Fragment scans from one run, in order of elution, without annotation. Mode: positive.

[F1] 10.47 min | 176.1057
82.0531 (41), 83.0610 (4), 93.0452 (8), 94.0530 (18), 95.0609 (23), 108.0685 (11), 120.0558 (7), 134.0713 (56), 135.0791 (100), 136.0741 (5), 136.0856 (10), 153.0896 (7), 161.0820 (10), 176.1057 (70)

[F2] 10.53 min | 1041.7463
89.0602 (9), 91.0586 (4), 95.0173 (6), 103.0757 (85), 104.0792 (5), 133.0861 (5), 147.0490 (7), 147.1014 (18), 225.0462 (5), 255.2317 (16), 269.2476 (12), 1041.7416 (100)

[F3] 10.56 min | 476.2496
111.0454 (12), 155.0701 (93), 156.0755 (8), 173.0804 (24), 200.2370 (100), 201.2402 (24), 217.1075 (16), 389.1879 (10), 433.2065 (73), 434.2093 (22)

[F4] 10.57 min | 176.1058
82.0531 (33), 93.0452 (9), 94.0530 (17), 95.0608 (22), 108.0685 (9), 120.0557 (7), 122.0714 (5), 134.0713 (54), 135.0791 (100), 136.0741 (6), 136.0857 (13), 153.0895 (7), 161.0820 (9), 176.1057 (60)

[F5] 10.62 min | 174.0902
82.0530 (33), 92.0373 (36), 93.0452 (12), 94.0529 (17), 95.0607 (16), 108.0684 (10), 120.0557 (7), 128.1433 (20), 133.0634 (27), 134.0712 (57), 135.0790 (100), 148.0868 (7), 161.0820 (7), 174.0900 (63)

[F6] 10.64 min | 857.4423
87.0455 (4), 89.0602 (11), 91.0587 (5), 95.0163 (6), 103.0756 (100), 104.0790 (6), 133.0859 (7), 147.0469 (7), 147.1014 (20), 225.0461 (6), 299.0611 (5)

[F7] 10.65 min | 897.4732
87.0445 (5), 89.0602 (12), 91.0580 (5), 95.0162 (7), 103.0757 (100), 104.0804 (5), 133.0876 (6), 147.0472 (5), 147.1014 (18), 225.0433 (6), 291.2328 (5), 299.0608 (5), 309.2784 (72), 310.2872 (4)

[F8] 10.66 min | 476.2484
85.0769 (4), 111.0455 (13), 130.1602 (5), 155.0701 (97), 156.0748 (5), 173.0833 (20), 200.2370 (100), 201.2413 (23), 217.1102 (18), 389.1879 (12), 433.2067 (85), 434.2105 (26)

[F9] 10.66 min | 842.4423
87.0453 (5), 89.0603 (11), 91.0587 (5), 95.0173 (6), 103.0757 (100), 104.0803 (6), 133.0859 (8), 147.0472 (7), 147.1013 (19), 225.0427 (7), 299.0658 (4), 309.2776 (6)

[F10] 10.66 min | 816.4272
87.0452 (5), 89.0611 (18), 91.0587 (6), 95.0163 (11), 103.0757 (100), 104.0803 (6), 133.0875 (8), 147.0472 (10), 147.1014 (18), 167.0573 (5), 225.0424 (9), 299.0666 (7), 307.2675 (4), 309.2781 (9)

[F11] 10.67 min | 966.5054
87.0453 (4), 89.0601 (11), 91.0587 (5), 95.0164 (7), 103.0757 (100), 133.0860 (6), 147.0490 (8), 147.1015 (19), 167.0575 (5), 225.0435 (6), 299.0614 (6)

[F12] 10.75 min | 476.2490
111.0453 (5), 155.0702 (57), 173.0833 (16), 200.2371 (100), 201.2405 (24), 217.1071 (10), 389.1869 (5), 433.2059 (51), 434.2093 (12)

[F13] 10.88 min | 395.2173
116.9722 (35), 131.0006 (27), 145.0177 (30), 158.9952 (32), 173.0109 (57), 174.9923 (79), 177.0056 (55), 187.0292 (30), 189.0057 (90), 331.1777 (100), 333.1732 (29), 349.1880 (81), 351.1845 (35), 367.1978 (46)

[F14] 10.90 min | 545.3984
200.2371 (100), 201.2405 (15), 270.3152 (40), 271.3185 (9)

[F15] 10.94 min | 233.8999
84.9602 (100), 111.0444 (52), 115.9643 (26), 116.9723 (36), 155.0723 (82), 155.9747 (38), 171.0674 (26), 173.0833 (83), 188.0918 (90), 194.9137 (26), 196.9063 (41), 212.9218 (46), 214.9166 (50), 217.1071 (49)

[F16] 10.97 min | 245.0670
114.0915 (100), 118.9676 (28), 124.0870 (30), 155.0701 (24), 157.0858 (21), 158.1174 (22), 181.0430 (24), 190.0486 (18), 212.8794 (18), 226.8933 (24), 230.8898 (24), 235.8952 (46), 240.8739 (24), 245.0667 (48)

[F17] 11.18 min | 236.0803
113.9640 (10), 155.0702 (41), 163.0280 (17), 169.9327 (26), 173.0808 (12), 183.9121 (18), 193.0973 (9), 201.9226 (21), 203.9384 (19), 213.9224 (100), 214.0891 (15), 226.8973 (10), 231.9330 (15), 236.0802 (52)

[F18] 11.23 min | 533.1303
155.0725 (18), 179.0000 (47), 245.0133 (14), 245.0502 (6), 267.0524 (34), 271.0263 (56), 272.0327 (7), 289.0369 (39), 315.0519 (25), 333.0680 (7), 377.0893 (100), 378.0975 (15), 505.1460 (12), 533.1324 (97)

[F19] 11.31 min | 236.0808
155.0701 (16), 163.0278 (9), 169.9329 (20), 173.0809 (7), 183.9121 (17), 185.9278 (5), 201.9225 (21), 203.9384 (18), 213.9225 (100), 214.0855 (6), 214.9264 (7), 219.9331 (9), 231.9332 (16), 236.0803 (25)

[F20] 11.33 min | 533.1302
102.0924 (9), 179.0025 (48), 245.0128 (9), 267.0574 (34), 271.0257 (51), 272.0311 (7), 289.0370 (53), 315.0571 (29), 377.0887 (93), 378.0968 (11), 431.9817 (6), 485.0396 (7), 505.1418 (9), 533.1322 (100)

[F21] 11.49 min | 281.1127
89.0602 (25), 107.0705 (33), 175.0502 (15), 193.0970 (22), 208.8833 (18), 219.0762 (100), 220.0801 (14), 226.8936 (16), 231.8992 (34), 236.8781 (23), 237.0869 (40), 241.8829 (12), 253.8802 (26), 259.8945 (19)

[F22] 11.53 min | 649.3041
83.0500 (6), 111.0453 (8), 155.0703 (100), 173.0693 (5), 173.0825 (10), 199.0988 (5), 217.1066 (36), 443.5400 (4), 469.4388 (5), 592.4361 (5)

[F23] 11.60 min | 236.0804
155.0702 (14), 163.0276 (6), 169.9329 (23), 173.0808 (4), 183.9120 (18), 185.9276 (5), 201.9226 (23), 203.9384 (19), 213.9225 (100), 214.0851 (5), 214.9263 (7), 219.9331 (10), 231.9331 (18), 236.0804 (16)

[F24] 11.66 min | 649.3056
88.8909 (4), 99.9069 (6), 111.0448 (15), 114.0332 (6), 155.0724 (100), 156.0753 (9), 168.9725 (6), 173.0835 (23), 217.1109 (38), 218.1150 (6)

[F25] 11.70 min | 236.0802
155.0701 (14), 163.0275 (7), 169.9326 (24), 183.9120 (20), 185.9281 (6), 201.9225 (21), 203.9381 (20), 213.9224 (100), 214.0858 (6), 214.9228 (7), 219.9330 (11), 231.9330 (17), 236.0805 (17)

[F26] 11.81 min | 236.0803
155.0702 (15), 163.0277 (7), 169.9326 (22), 173.0806 (4), 183.9119 (17), 185.9282 (5), 201.9225 (22), 203.9383 (22), 213.9225 (100), 214.0856 (6), 214.9259 (7), 219.9332 (11), 231.9330 (19), 236.0803 (16)

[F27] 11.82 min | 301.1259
155.0723 (3), 195.8983 (3), 206.8906 (11), 213.9094 (3), 224.9016 (16), 235.8741 (4), 251.8846 (21), 254.8512 (9), 256.8529 (4), 267.8982 (7), 269.8514 (3), 278.8741 (3), 279.8792 (3), 301.1256 (100)

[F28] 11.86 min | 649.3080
111.0451 (10), 155.0702 (100), 156.0755 (5), 173.0830 (18), 217.1070 (30), 469.1787 (5), 518.9532 (5), 649.3143 (6)

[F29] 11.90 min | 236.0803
155.0703 (20), 163.0275 (9), 169.9327 (26), 173.0808 (7), 183.9121 (18), 185.9279 (7), 201.9225 (25), 203.9383 (21), 213.9225 (100), 214.0860 (5), 214.9222 (8), 219.9333 (10), 231.9331 (18), 236.0804 (28)

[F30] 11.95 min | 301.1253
155.0722 (5), 170.8841 (3), 195.8983 (3), 206.8896 (5), 213.9082 (3), 224.9017 (11), 251.8894 (16), 254.8516 (4), 269.8530 (4), 279.8789 (3), 301.1259 (100)

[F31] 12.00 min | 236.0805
83.0502 (14), 87.0452 (9), 101.0612 (30), 111.0446 (58), 129.0560 (31), 149.0725 (10), 155.0704 (56), 173.0809 (96), 174.0860 (12), 193.0973 (100), 217.0881 (11), 217.1101 (54), 218.1128 (9), 236.0833 (26)

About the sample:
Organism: Homo sapiens
Acquired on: Q Exactive
Preparation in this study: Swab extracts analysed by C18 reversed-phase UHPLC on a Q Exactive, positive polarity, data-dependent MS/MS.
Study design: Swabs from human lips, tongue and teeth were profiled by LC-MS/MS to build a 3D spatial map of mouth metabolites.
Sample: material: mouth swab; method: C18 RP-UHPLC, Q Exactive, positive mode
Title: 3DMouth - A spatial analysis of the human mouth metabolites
